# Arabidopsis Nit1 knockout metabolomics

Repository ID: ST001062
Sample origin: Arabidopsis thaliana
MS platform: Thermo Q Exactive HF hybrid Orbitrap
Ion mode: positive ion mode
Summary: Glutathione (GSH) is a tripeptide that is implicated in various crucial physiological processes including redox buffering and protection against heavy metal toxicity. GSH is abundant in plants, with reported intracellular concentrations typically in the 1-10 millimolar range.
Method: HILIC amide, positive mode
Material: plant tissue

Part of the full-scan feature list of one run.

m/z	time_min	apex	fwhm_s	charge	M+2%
61.0399	4.55	9.1e5	69	-	-
166.0726	4.55	2.1e6	7	1	-
279.1079	4.58	1.6e6	8	1	-
317.0634	4.58	1.4e6	7	-	-
280.1394	4.58	1.2e6	9	-	-
301.0898	4.58	1.2e6	7	-	-
117.0548	4.58	1.1e6	8	-	-
150.0776	4.61	1.1e6	8	-	-
296.1344	4.63	5.5e6	8	1	-
181.0531	4.63	1.0e6	6	-	-
289.1262	4.63	6.4e6	4	1	-
162.0551	4.63	2.4e6	4	-	-
305.1001	4.63	1.9e6	4	-	-
379.0963	4.63	1.3e6	4	1	-
267.1442	4.64	7.1e6	7	1	-
284.1708	4.64	5.7e6	8	1	-
361.1974	4.64	3.0e6	7	1	-
87.0806	4.64	2.3e6	5	-	-
219.1018	4.64	2.2e6	7	-	-
156.1133	4.64	1.8e6	41	1	-
233.0594	4.64	1.8e6	4	1	-
230.1392	4.64	1.8e6	10	1	-
409.1475	4.64	1.3e6	4	1	-
148.0606	4.64	1.2e6	6	-	-
303.1056	4.64	1.1e6	5	1	-
294.1188	4.64	1.0e6	7	-	-
92.0370	4.64	1.0e6	4	-	-
199.1443	4.64	8.5e5	7	1	-
259.0793	4.65	1.4e6	4	1	-
145.0497	4.65	1.3e6	6	-	-
378.1765	4.65	1.2e6	11	-	-
320.1344	4.65	1.1e6	6	-	-
85.0285	4.65	1.0e6	5	-	-
167.0930	4.65	8.6e5	13	-	-
197.0811	4.65	8.5e5	6	-	-
102.1279	4.66	6.1e6	21	-	-
210.0612	4.66	5.1e6	2	1	-
180.0869	4.66	1.0e6	4	-	-
298.1501	4.67	7.0e6	6	1	-
348.2022	4.68	6.0e6	8	1	-
404.1921	4.68	5.9e6	5	1	-
540.2448	4.68	5.2e6	8	1	7
99.0442	4.68	3.3e6	3	1	-
503.3221	4.68	2.2e6	4	1	-
278.1238	4.68	1.9e6	8	1	-
237.0973	4.68	1.3e6	7	1	-
225.1124	4.68	1.1e6	5	1	-
323.2586	4.68	9.6e5	6	-	-
163.0604	4.68	9.1e5	6	-	-
386.1086	4.69	2.6e6	5	1	-
186.1491	4.69	2.2e6	9	-	-
105.1105	4.69	1.4e6	3	-	-
114.0664	4.69	1.5e6	5	-	-
465.2640	4.71	1.2e6	6	1	-
118.0821	4.72	5.7e6	4	1	-
464.2801	4.72	2.2e6	3	1	-
377.1753	4.72	1.5e6	4	-	-
116.0792	4.72	1.4e6	5	-	-
487.2120	4.73	1.6e6	4	1	-
388.1608	4.74	1.1e6	6	-	-
477.2753	4.74	9.2e5	5	-	-
121.0860	4.75	3.2e6	2	-	-
138.1279	4.75	2.7e6	7	1	-
218.1034	4.75	2.2e6	7	-	-
478.1241	4.75	2.1e6	7	1	16
409.1771	4.75	1.1e6	4	-	-
99.0442	4.76	2.2e6	7	-	-
399.2170	4.77	3.2e6	4	1	-
328.1970	4.77	2.9e6	5	1	-
503.1916	4.77	2.7e6	4	1	-
341.1390	4.77	2.1e6	4	1	-
306.1010	4.77	2.0e6	9	-	-
60.0810	4.77	1.8e6	11	-	-
142.0864	4.77	1.7e6	6	-	-
286.1288	4.77	1.1e6	7	-	-
318.1550	4.77	9.9e5	5	-	-
121.0860	4.78	6.5e6	6	1	-
538.2289	4.78	3.9e6	4	1	-
343.2960	4.78	3.2e6	3	1	-
267.0980	4.78	2.7e6	5	-	-
224.0920	4.78	1.4e6	5	-	-
311.1282	4.78	9.7e5	4	1	-
137.0460	4.79	1.2e6	6	-	-
104.1017	4.79	6.7e6	5	-	-
200.0920	4.79	1.2e6	4	-	-
283.1391	4.79	1.1e6	7	-	-
104.0978	4.79	1.1e6	3	-	-
327.1767	4.79	9.8e5	4	-	-
366.2128	4.80	3.9e6	6	-	-
321.0950	4.80	2.3e6	6	-	-
250.1288	4.80	1.7e6	5	-	-
105.4178	4.82	1.6e6	3	-	-
372.2020	4.82	1.0e6	4	-	-
352.1606	4.82	2.9e6	7	1	-
171.0654	4.82	1.3e6	6	-	-
306.1244	4.82	1.2e6	4	-	-
103.8160	4.83	2.1e6	3	-	-
104.3992	4.83	2.0e6	3	-	-
350.1449	4.84	1.6e6	7	1	-
416.4329	4.85	3.4e6	7	-	-
